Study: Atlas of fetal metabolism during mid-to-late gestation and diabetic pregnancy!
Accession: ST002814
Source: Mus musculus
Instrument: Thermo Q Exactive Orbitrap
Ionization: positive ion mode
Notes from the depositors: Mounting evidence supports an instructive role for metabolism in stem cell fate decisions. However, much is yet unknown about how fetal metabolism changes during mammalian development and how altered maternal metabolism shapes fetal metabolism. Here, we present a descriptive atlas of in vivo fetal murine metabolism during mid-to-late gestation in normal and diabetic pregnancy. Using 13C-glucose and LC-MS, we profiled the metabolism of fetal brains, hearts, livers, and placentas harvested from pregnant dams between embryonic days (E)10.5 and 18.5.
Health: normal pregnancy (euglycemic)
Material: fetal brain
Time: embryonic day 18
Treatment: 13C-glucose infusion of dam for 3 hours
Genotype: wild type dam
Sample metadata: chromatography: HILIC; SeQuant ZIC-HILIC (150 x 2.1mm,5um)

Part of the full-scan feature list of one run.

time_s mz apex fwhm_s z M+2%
1203 272.0317 1.9e4 39 - -
1203 289.9327 1.4e4 42 - -
1203 222.9162 1.4e4 35 - -
1203 234.9217 1.2e4 35 - -
1203 219.9286 1.2e4 46 - -
1203 278.9113 7.2e3 35 - -
1203 290.9166 6.8e3 35 - -
1203 356.0136 6.2e3 21 - -
1203 266.9059 6.1e3 35 - -
1203 215.9688 5.7e3 14 - -
1203 367.9096 5.4e3 25 - -
1203 182.9483 5.4e3 21 - -
1203 187.1321 5.3e3 105 - -
1203 322.9017 4.5e3 53 - -
1207 184.9193 5.1e4 35 - -
1207 202.9172 3.6e4 39 - -
1207 158.9214 1.4e4 46 - -
1207 250.8904 1.2e4 39 - -
1207 180.9034 1.1e4 39 - -
1207 356.8879 1.1e4 28 - -
1207 312.8986 1.1e4 39 - -
1207 228.0058 9.6e3 32 - -
1207 312.0241 5.3e3 14 - -
1207 421.3198 4.6e3 46 - -
1210 212.0607 4.3e4 63 - -
1210 218.8948 2.6e4 46 - -
1210 212.0717 1.5e4 28 - -
1210 242.9092 1.5e4 46 - -
1210 284.8659 1.0e4 42 - -
1210 378.8715 9.7e3 101 - -
1210 308.8808 8.1e3 42 - -
1210 438.8367 6.6e3 56 - -
1210 196.9372 5.8e3 25 - -
1210 166.1431 5.1e3 62 - -
1210 300.8932 4.0e3 18 - -
1214 212.0742 1.5e4 35 - -
1214 204.9148 7.1e3 42 - -
1214 434.8651 6.4e3 14 - -
1214 390.8752 6.2e3 42 - -
1214 180.1012 4.7e3 81 - -
1217 212.0112 3.3e4 56 - -
1217 342.1684 5.9e3 32 - -
1224 212.1370 2.1e4 25 - -
1224 84.0447 5.1e3 198 - -
1228 212.0494 1.2e4 18 - -
1228 175.1183 5.4e3 98 - -
1228 83.0607 4.7e3 49 - -
1228 123.1166 4.6e3 84 - -
1232 171.9922 9.0e3 28 - -
1232 308.0896 8.9e3 184 - -
1232 180.9634 8.3e3 156 - -
1232 298.9203 6.4e3 135 - -
1232 144.0424 6.2e3 171 - -
1232 118.1001 4.7e3 24 - -
1235 212.1768 3.2e4 31 - -
1235 212.0530 1.7e4 126 - -
1235 422.8620 7.0e3 160 - -
1235 112.0756 4.9e3 42 - -
1239 206.9429 1.2e4 160 - -
1239 362.8962 1.1e4 153 - -
1239 406.8857 8.4e3 156 - -
1239 211.8480 5.7e3 38 - -
1239 214.9385 5.6e3 66 - -
1239 94.0653 5.0e3 74 - -
1239 536.1626 4.9e3 31 - -
1239 200.2002 4.7e3 42 - -
1239 223.9791 4.3e3 32 - -
1242 212.1273 4.8e4 108 - -
1242 218.9477 2.4e4 160 - -
1242 340.9141 1.8e4 169 - -
1242 164.9294 1.6e4 169 - -
1242 222.9455 8.0e3 153 - -
1242 250.9322 7.5e3 146 - -
1242 213.1840 5.9e3 140 - -
1242 296.9166 5.7e3 38 - -
1242 257.9662 5.1e3 31 - -
1242 284.2934 5.1e3 77 - -
1242 224.9404 5.0e3 42 - -
1242 150.0261 4.5e3 56 - -
1242 175.9893 4.4e3 25 - -
1245 168.9454 4.4e4 176 - -
1245 264.9324 6.8e3 142 - -
1245 206.1382 5.2e3 146 - -
1245 227.1992 5.1e3 70 - -
1245 226.1066 4.8e3 70 - -
1245 111.0804 4.7e3 63 - -
1252 138.0545 5.4e3 84 - -
1252 207.0721 4.6e3 128 - -
1252 384.2191 4.6e3 53 - -
1256 121.9728 6.1e3 142 - -
1256 232.1898 5.6e3 77 - -
1256 342.1683 5.3e3 97 - -
1256 106.9715 5.2e3 125 - -
1256 208.1903 5.0e3 69 - -
1256 358.8864 4.8e3 63 - -
1256 118.0725 4.0e3 35 - -
1256 284.9191 3.9e3 42 - -
1260 306.9270 7.6e3 153 - -
1260 382.1986 6.7e3 132 - -
1260 255.2308 4.7e3 24 - -
1263 195.9822 3.8e4 160 - -
1263 140.9710 3.4e4 160 - -
1263 142.0051 2.9e4 163 - -
1263 212.0143 2.3e4 28 - -
1263 120.0234 1.5e4 198 - -
1263 184.9606 1.1e4 160 - -
1263 201.1228 5.8e3 178 - -
1263 360.9007 5.7e3 132 - -
1263 484.8929 5.6e3 80 - -
1263 421.3198 4.7e3 56 - -
1263 122.0962 4.6e3 59 - -
1263 205.1176 4.4e3 74 - -
1263 221.0226 3.7e3 24 - -
1267 118.0905 4.0e3 56 - -
1270 219.9820 3.8e4 169 - -
1270 140.0207 6.4e3 163 - -
1270 354.0340 5.9e3 111 - -
1270 263.9594 4.6e3 45 - -
1273 215.9727 1.7e4 153 - -
1273 164.0911 7.4e3 201 - -
1273 200.9501 6.4e3 135 - -
1273 223.0496 6.0e3 184 - -
1273 225.0196 4.1e3 24 - -
1277 296.9247 2.5e4 166 - -
1277 142.9476 2.3e4 180 - -
1277 96.9574 1.6e4 156 - -
1277 157.0279 1.4e4 173 - -
1277 228.9498 1.2e4 160 - -
1277 337.9389 8.7e3 149 - -
1277 201.9721 6.6e3 139 - -
1277 294.0547 6.5e3 149 - -
1277 178.9855 3.8e3 31 - -
1280 300.9220 1.2e4 156 - -
1280 102.0130 7.9e3 184 - -
1280 257.9664 6.4e3 100 - -
1280 161.0495 4.3e3 77 - -
1284 212.1746 3.3e4 35 - -
1284 129.0907 8.3e3 228 - -
1284 278.9268 7.6e3 142 - -
1284 223.9533 7.5e3 146 - -
1284 127.0750 5.3e3 181 - -
1287 262.9372 9.0e3 153 - -
1287 239.9311 4.7e3 121 - -
1287 154.0857 3.9e3 21 - -
1291 297.9587 2.7e4 176 - -
1291 212.0723 1.9e4 80 - -
1291 212.1167 1.4e4 34 - -
1291 321.9111 7.3e3 146 - -
1291 218.9834 6.8e3 146 - -
1291 88.0580 6.2e3 201 - -
1291 180.0859 5.6e3 142 - -
1291 219.9882 4.8e3 49 - -
1294 217.9490 7.8e3 149 - -
1294 282.9239 6.5e3 128 - -
1294 187.1070 5.2e3 143 - -
1294 304.9535 4.0e3 35 - -
1298 212.1140 2.0e4 41 - -
1298 251.9770 1.9e4 172 - -
1298 198.9611 1.2e4 149 - -
1298 174.0127 8.4e3 156 - -
1298 100.0394 4.7e3 80 - -
1298 201.1477 4.5e3 49 - -
1298 272.2572 3.8e3 31 - -
1301 212.1078 2.4e4 164 - -
1301 359.9203 9.4e3 149 - -
1301 212.0684 8.4e3 31 - -
1301 118.0054 7.1e3 153 - -
1301 453.9007 5.0e3 97 - -
1305 212.1029 4.5e4 252 - -
1305 274.9428 1.7e4 169 - -
1305 277.9563 9.0e3 166 - -
1305 224.9404 4.5e3 66 - -
1308 273.9588 5.1e4 169 - -
1308 212.0590 4.9e4 56 - -
1308 180.0022 1.0e4 149 - -
1308 162.0700 7.6e3 184 - -
1308 299.9547 5.6e3 135 - -
1308 277.9716 5.4e3 55 - -
1308 161.9982 4.9e3 142 - -
1308 193.1428 4.8e3 45 - -
1308 151.0860 4.7e3 56 - -
1308 176.1275 4.4e3 94 - -
1311 125.0376 1.3e4 184 - -
1311 269.0033 1.2e4 162 - -
1311 162.0447 1.2e4 225 - -
1311 219.9704 7.4e3 139 - -
1311 384.9035 6.6e3 146 - -
1311 174.0755 5.2e3 69 - -
1311 110.0600 4.8e3 177 - -
1315 119.0394 1.2e5 218 - -
1315 166.0638 2.2e4 187 - -
1315 178.9680 1.7e4 153 - -
1315 173.1279 1.3e4 231 - -
1315 196.9662 1.3e4 160 - -
1315 281.9693 5.8e3 128 - -
1318 212.0624 3.6e4 14 - -
1318 216.0473 7.2e3 149 - -
1318 437.8960 5.8e3 139 - -
1318 188.1639 4.9e3 90 - -
1318 375.9236 4.8e3 73 - -
